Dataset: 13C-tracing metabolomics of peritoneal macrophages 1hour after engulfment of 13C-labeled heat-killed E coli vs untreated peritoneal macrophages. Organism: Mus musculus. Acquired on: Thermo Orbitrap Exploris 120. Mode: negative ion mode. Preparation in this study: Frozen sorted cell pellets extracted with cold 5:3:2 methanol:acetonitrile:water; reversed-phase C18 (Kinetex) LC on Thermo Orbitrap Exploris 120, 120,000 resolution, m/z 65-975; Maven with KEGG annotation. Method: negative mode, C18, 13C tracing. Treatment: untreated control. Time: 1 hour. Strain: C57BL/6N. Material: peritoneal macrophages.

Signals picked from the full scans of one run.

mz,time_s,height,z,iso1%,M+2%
341.306,154,1.6e5,-,-,-
413.291,154,1.4e5,-,-,-
331.140,154,1.2e5,-,-,-
305.216,154,1.1e5,-,-,-
185.155,154,1.0e5,-,-,-
236.092,154,1.0e5,-,-,-
89.024,154,3.0e5,-,-,-
355.286,154,2.6e5,-,-,-
283.228,154,1.9e5,-,-,-
363.210,154,1.9e5,-,-,-
677.449,154,1.2e5,-,-,-
321.211,154,1.1e5,-,-,-
467.374,154,1.1e5,-,-,-
275.114,154,1.1e5,-,-,-
269.103,154,8.5e4,-,-,-
239.202,155,7.2e5,1,19,-
657.529,155,5.2e5,-,-,-
659.529,155,3.1e5,1,42,-
759.582,155,2.4e5,-,-,-
239.060,155,1.4e5,-,-,-
909.550,155,7.7e5,1,55,-
445.336,155,2.4e5,-,-,-
459.327,155,1.1e5,-,-,-
155.035,155,9.2e4,-,-,-
569.497,155,2.3e5,-,-,-
169.087,155,1.9e5,-,-,-
134.865,155,1.7e5,-,-,-
329.124,155,1.4e5,-,-,-
761.558,155,1.4e5,-,-,-
140.986,155,1.2e5,-,-,-
343.213,155,1.2e5,-,-,-
73.029,155,9.2e4,-,-,-
299.259,155,5.6e5,1,18,-
178.067,155,2.1e5,-,-,-
331.176,155,1.4e5,-,-,-
299.114,155,1.3e5,-,-,-
189.040,155,1.3e5,-,-,-
701.513,155,1.1e5,-,-,-
769.558,155,1.1e5,-,-,-
613.560,156,4.9e5,-,-,-
79.957,156,4.6e5,-,-,-
734.534,156,3.2e5,1,40,-
113.061,156,2.6e5,-,-,-
795.518,156,1.5e5,-,-,-
749.996,156,1.1e5,-,-,-
585.529,156,7.6e5,-,-,-
758.579,156,5.3e5,-,-,-
633.459,156,1.8e5,-,-,-
445.372,156,1.0e5,-,-,-
769.502,156,4.7e5,1,55,-
389.288,156,3.5e5,-,-,-
251.096,156,2.8e5,-,-,-
539.326,156,2.1e5,-,-,-
473.367,156,2.0e5,-,-,-
703.598,156,1.8e5,-,-,-
397.333,156,1.6e5,-,-,-
345.155,156,1.5e5,-,-,-
403.325,156,1.4e5,-,-,-
175.874,156,1.1e5,-,-,-
98.025,156,1.1e5,-,-,-
367.270,157,4.0e5,-,-,-
842.591,157,1.6e5,-,-,-
779.571,157,1.5e5,-,-,-
127.076,157,1.5e5,-,-,-
343.995,157,1.2e5,-,-,-
249.083,157,1.1e5,-,-,-
457.258,157,1.0e5,-,-,-
413.327,157,1.0e5,-,-,-
299.187,157,9.3e4,-,-,-
128.035,157,2.4e5,-,-,-
267.144,157,2.4e5,-,-,-
501.362,157,1.4e5,-,-,-
795.551,157,1.4e5,-,-,-
821.567,157,1.2e5,-,-,-
158.054,157,1.1e5,-,-,-
911.565,157,3.5e5,1,54,-
564.344,157,2.9e5,-,-,-
353.306,157,2.7e5,-,-,-
409.332,157,2.3e5,-,-,-
399.252,157,2.0e5,-,-,-
688.493,157,1.7e5,-,-,-
585.362,157,1.6e5,-,-,-
845.611,157,1.6e5,-,-,-
595.371,157,1.3e5,-,-,-
213.113,157,1.2e5,-,-,-
160.937,157,1.1e5,-,-,-
294.183,157,1.1e5,-,-,-
97.066,157,7.2e5,-,-,-
88.004,157,3.5e5,-,-,-
738.540,157,1.6e5,-,-,-
295.137,157,1.5e5,-,-,-
501.435,157,1.4e5,-,-,-
283.138,157,1.2e5,-,-,-
558.402,157,1.2e5,-,-,-
762.508,158,8.7e5,1,56,-
175.061,158,1.3e5,-,-,-
365.138,158,1.0e5,-,-,-
820.499,158,9.3e4,-,-,-
199.061,158,2.6e5,-,-,-
128.010,158,1.7e5,-,-,-
140.986,158,1.3e5,-,-,-
475.382,158,1.1e5,-,-,-
212.979,158,9.0e4,-,-,-
339.233,158,2.0e5,-,-,-
515.282,158,1.8e5,-,-,-
505.375,158,1.6e5,-,-,-
117.933,158,1.5e5,-,-,-
838.559,158,1.3e5,-,-,-
641.572,158,1.2e5,-,-,-
224.866,158,1.1e5,-,-,-
159.030,158,1.0e5,-,-,-
215.056,158,2.2e5,-,-,-
611.329,158,1.8e5,-,-,-
486.273,158,1.7e5,-,-,-
203.093,158,1.4e5,-,-,-
298.247,158,1.2e5,-,-,-
112.999,158,1.1e5,-,-,-
136.893,158,1.0e5,-,-,-
351.122,158,9.4e4,-,-,-
87.045,158,8.5e4,-,-,-
237.100,159,5.1e5,-,-,-
155.035,159,1.3e5,-,-,-
199.134,159,1.2e5,-,-,-
570.331,159,1.2e5,-,-,-
203.056,159,1.1e5,-,-,-
343.177,159,9.0e4,-,-,-
459.351,159,5.0e5,-,-,-
327.191,159,3.1e5,-,-,-
442.266,159,1.3e5,-,-,-
114.020,159,1.3e5,-,-,-
185.155,159,1.2e5,-,-,-
788.523,159,3.6e5,1,49,-
174.049,159,1.7e5,-,-,-
160.937,159,1.6e5,-,-,-
285.135,159,1.1e5,-,-,-
718.530,159,1.0e5,-,-,-
635.475,159,4.4e5,-,-,-
309.205,159,3.0e5,-,-,-
261.985,159,2.1e5,-,-,-
394.332,159,1.9e5,-,-,-
763.589,159,1.6e5,-,-,-
197.082,159,1.1e5,-,-,-
457.258,159,9.5e4,-,-,-
323.190,160,6.6e5,-,-,-
299.259,160,6.2e5,-,-,-
752.552,160,1.7e5,-,-,-
305.216,160,1.2e5,-,-,-
761.560,160,1.1e5,-,-,-
245.067,160,1.2e5,-,-,-
633.529,160,4.9e5,1,48,-
481.331,160,1.4e5,-,-,-
192.083,160,1.2e5,-,-,-
820.601,160,9.4e4,-,-,-
238.092,161,3.0e5,-,-,-
85.949,161,3.0e5,-,-,-
66.010,161,1.5e5,-,-,-
790.537,161,1.5e5,-,-,-
501.435,161,1.2e5,-,-,-
86.060,161,1.2e5,-,-,-
125.061,161,1.1e5,-,-,-
275.114,161,1.0e5,-,-,-
779.553,161,2.4e5,-,-,-
686.476,161,1.5e5,-,-,-
115.076,161,1.0e5,-,-,-
127.076,161,9.7e4,-,-,-
299.160,161,9.0e4,-,-,-
98.395,161,7.3e5,-,-,-
327.164,161,1.6e5,-,-,-
447.351,161,1.3e5,-,-,-
295.137,161,1.3e5,-,-,-
112.015,161,1.2e5,-,-,-
342.199,161,1.1e5,-,-,-
83.025,161,3.9e5,-,-,-
337.185,161,1.4e5,-,-,-
278.188,161,1.1e5,-,-,-
79.957,162,3.6e5,-,-,-
659.544,162,2.5e5,-,-,-
327.180,162,7.7e5,-,-,-
719.487,162,3.0e5,-,-,-
789.507,162,2.3e5,-,-,-
512.290,162,1.8e5,-,-,-
369.267,162,1.6e5,-,-,-
670.300,162,1.2e5,-,-,-
145.087,162,1.2e5,-,-,-
351.203,162,1.0e5,-,-,-
417.211,162,2.8e5,-,-,-
673.481,162,2.5e5,-,-,-
183.012,162,1.4e5,-,-,-
451.291,162,1.4e5,-,-,-
221.390,162,1.4e5,-,-,-
207.012,162,4.7e5,-,-,-
98.618,162,2.3e5,-,-,-
224.866,162,9.9e4,-,-,-
277.184,163,5.6e5,-,-,-
268.068,163,3.9e5,-,-,-
369.301,163,1.6e5,-,-,-
845.610,163,1.2e5,-,-,-
239.060,163,1.0e5,-,-,-
759.519,163,7.9e5,-,-,-
790.511,163,1.6e5,-,-,-
321.211,163,1.5e5,-,-,-
807.519,163,1.5e5,-,-,-
152.002,163,1.2e5,-,-,-
367.216,163,1.2e5,-,-,-
870.558,163,1.1e5,-,-,-
174.049,163,9.2e4,-,-,-
199.007,163,2.9e5,-,-,-
328.184,163,1.6e5,-,-,-
196.843,163,1.3e5,-,-,-
180.034,164,7.5e5,-,-,-
293.179,164,6.8e5,-,-,-
266.151,164,6.2e5,-,-,-
799.550,164,5.8e5,-,-,-
185.028,164,2.5e5,-,-,-
178.067,164,2.0e5,-,-,-
789.527,164,1.4e5,-,-,-
291.200,164,3.6e5,-,-,-
323.169,164,2.0e5,-,-,-
128.933,164,1.3e5,-,-,-
433.336,164,1.1e5,-,-,-
312.167,164,9.8e4,-,-,-
509.261,164,9.6e4,-,-,-
301.129,164,1.4e5,-,-,-
269.103,164,1.1e5,-,-,-
349.205,164,1.1e5,-,-,-
134.897,164,1.0e5,-,-,-
457.317,164,9.3e4,-,-,-
800.553,164,3.1e5,-,-,-
393.313,164,1.5e5,-,-,-
140.986,164,1.0e5,-,-,-
236.092,164,9.8e4,-,-,-
175.061,165,1.0e5,-,-,-
137.987,165,1.0e5,-,-,-
411.348,165,8.5e5,1,27,-
758.534,165,2.3e5,-,-,-
365.249,165,1.5e5,-,-,-
527.253,165,1.3e5,-,-,-
259.082,165,1.3e5,-,-,-
755.655,165,1.0e5,-,-,-
114.020,165,1.0e5,-,-,-
199.134,165,9.9e4,-,-,-
846.558,165,1.9e5,-,-,-
337.234,165,1.7e5,-,-,-
390.295,165,1.7e5,-,-,-
752.554,165,1.3e5,-,-,-
136.965,165,1.2e5,-,-,-
563.249,165,1.2e5,-,-,-
213.113,165,1.1e5,-,-,-
739.533,165,9.3e4,-,-,-
911.566,165,3.3e5,1,55,-
375.221,165,1.6e5,-,-,-
294.183,165,1.4e5,-,-,-
187.134,165,1.2e5,-,-,-
183.066,165,9.4e4,-,-,-
450.297,166,1.2e5,-,-,-
409.163,166,1.2e5,-,-,-
365.137,166,8.6e4,-,-,-
299.259,166,7.8e5,1,17,-
329.249,166,2.2e5,-,-,-
571.112,166,2.0e5,-,-,-
349.275,166,1.8e5,-,-,-
481.302,166,1.4e5,-,-,-
761.516,166,1.3e5,-,-,-
189.040,166,1.0e5,-,-,-
228.205,166,9.1e4,-,-,-
845.554,166,2.8e5,-,-,-
239.060,166,2.7e5,-,-,-
223.028,166,1.6e5,-,-,-
313.079,166,1.4e5,-,-,-
816.576,166,1.3e5,-,-,-
261.098,166,1.0e5,-,-,-
813.547,167,1.3e5,-,-,-
842.591,167,9.3e4,-,-,-
539.326,167,1.4e5,-,-,-
213.186,167,1.2e5,-,-,-
793.580,167,1.2e5,-,-,-
159.066,167,9.4e5,-,-,-
745.503,167,7.5e5,-,-,-
715.610,167,1.9e5,-,-,-
235.137,167,1.5e5,-,-,-
389.275,167,1.4e5,-,-,-
403.325,167,1.3e5,-,-,-
367.254,167,1.2e5,-,-,-
603.448,167,1.1e5,-,-,-
83.050,167,1.1e5,-,-,-
741.527,167,1.1e5,-,-,-
185.046,167,1.0e5,-,-,-
297.148,167,9.8e4,-,-,-
759.538,167,8.7e4,-,-,-
771.518,167,4.2e5,-,-,-
79.957,167,3.0e5,-,-,-
115.004,167,1.9e5,-,-,-
136.893,167,1.2e5,-,-,-
538.387,168,1.9e5,-,-,-
845.611,168,1.2e5,-,-,-
736.529,168,1.1e5,-,-,-
501.362,168,9.4e4,-,-,-
451.291,168,8.8e4,-,-,-
197.082,168,8.7e4,-,-,-
764.524,168,5.4e5,1,51,-
415.307,168,2.3e5,-,-,-
202.970,168,1.6e5,-,-,-
185.075,168,1.6e5,-,-,-
579.358,168,1.4e5,-,-,-
840.576,168,1.1e5,-,-,-
804.613,168,9.8e4,-,-,-
421.148,168,1.7e5,-,-,-
761.516,168,1.7e5,-,-,-
714.508,168,1.6e5,-,-,-
547.422,168,1.5e5,-,-,-
391.262,168,1.2e5,-,-,-
455.374,168,1.2e5,-,-,-
755.527,168,1.2e5,-,-,-
389.346,168,1.1e5,-,-,-
79.957,168,3.0e5,-,-,-
159.942,168,1.5e5,-,-,-
768.553,168,1.4e5,-,-,-
125.061,168,1.2e5,-,-,-
501.434,168,1.2e5,-,-,-
222.125,168,1.2e5,-,-,-
731.436,168,1.1e5,-,-,-
745.558,169,1.4e5,-,-,-
677.449,169,1.1e5,-,-,-
185.155,169,1.0e5,-,-,-
863.556,169,4.2e5,1,24,-
473.367,169,1.7e5,-,-,-
433.334,169,1.6e5,-,-,-
343.267,169,1.5e5,-,-,-
512.290,169,1.5e5,-,-,-
294.183,169,1.2e5,-,-,-
131.071,169,1.1e5,-,-,-
160.937,169,1.6e5,-,-,-
259.082,169,1.1e5,-,-,-
199.134,169,1.1e5,-,-,-
306.201,169,8.6e4,-,-,-
765.507,169,2.9e5,-,-,-
365.248,169,2.4e5,-,-,-
369.267,169,1.9e5,-,-,-
390.295,169,1.7e5,-,-,-
712.492,169,1.2e5,-,-,-
145.087,169,1.2e5,-,-,-
300.041,169,1.0e5,-,-,-
367.255,169,9.7e4,-,-,-
447.351,169,8.5e4,-,-,-
365.249,170,2.0e5,-,-,-
403.325,170,1.7e5,-,-,-
367.244,170,1.6e5,-,-,-
726.508,170,1.5e5,-,-,-
846.622,170,1.4e5,-,-,-
795.551,170,1.3e5,-,-,-
175.061,170,1.0e5,-,-,-
337.205,170,3.8e5,-,-,-
715.610,170,3.4e5,1,51,-
287.114,170,2.0e5,-,-,-
547.422,170,1.6e5,-,-,-
130.059,170,1.2e5,-,-,-
395.293,170,9.2e4,-,-,-
305.249,170,6.0e5,1,17,-
635.544,170,1.3e5,-,-,-
116.972,170,1.2e5,-,-,-
329.161,171,1.5e5,-,-,-
501.362,171,1.2e5,-,-,-
98.025,171,1.1e5,-,-,-
739.534,171,9.7e4,-,-,-
367.232,171,9.4e4,-,-,-
269.249,171,2.4e5,-,-,-
454.274,171,1.2e5,-,-,-
127.076,171,1.1e5,-,-,-
224.866,171,9.5e4,-,-,-
261.098,171,8.5e4,-,-,-
327.254,171,3.3e5,-,-,-
724.520,171,3.1e5,-,-,-
551.363,171,2.1e5,-,-,-
315.181,171,1.4e5,-,-,-
140.986,171,1.2e5,-,-,-
80.280,171,1.0e5,-,-,-
65.014,171,9.3e4,-,-,-
197.082,171,9.1e4,-,-,-
236.100,171,8.8e4,-,-,-
597.350,171,8.5e4,-,-,-
425.364,171,2.9e5,-,-,-
199.098,171,2.1e5,-,-,-
389.282,171,2.0e5,-,-,-
677.449,171,1.5e5,-,-,-
240.077,171,1.2e5,-,-,-
706.571,171,1.1e5,-,-,-
451.291,171,1.1e5,-,-,-
840.575,171,1.0e5,-,-,-
222.125,171,9.1e4,-,-,-
809.518,171,8.7e4,-,-,-
257.176,172,1.9e5,-,-,-
783.518,172,1.6e5,-,-,-
612.385,172,1.4e5,-,-,-
239.060,172,9.4e4,-,-,-
229.145,172,1.4e5,-,-,-
804.576,172,1.4e5,-,-,-
557.497,172,1.2e5,-,-,-
345.155,172,1.1e5,-,-,-
641.573,172,1.0e5,-,-,-
698.513,172,1.0e5,-,-,-
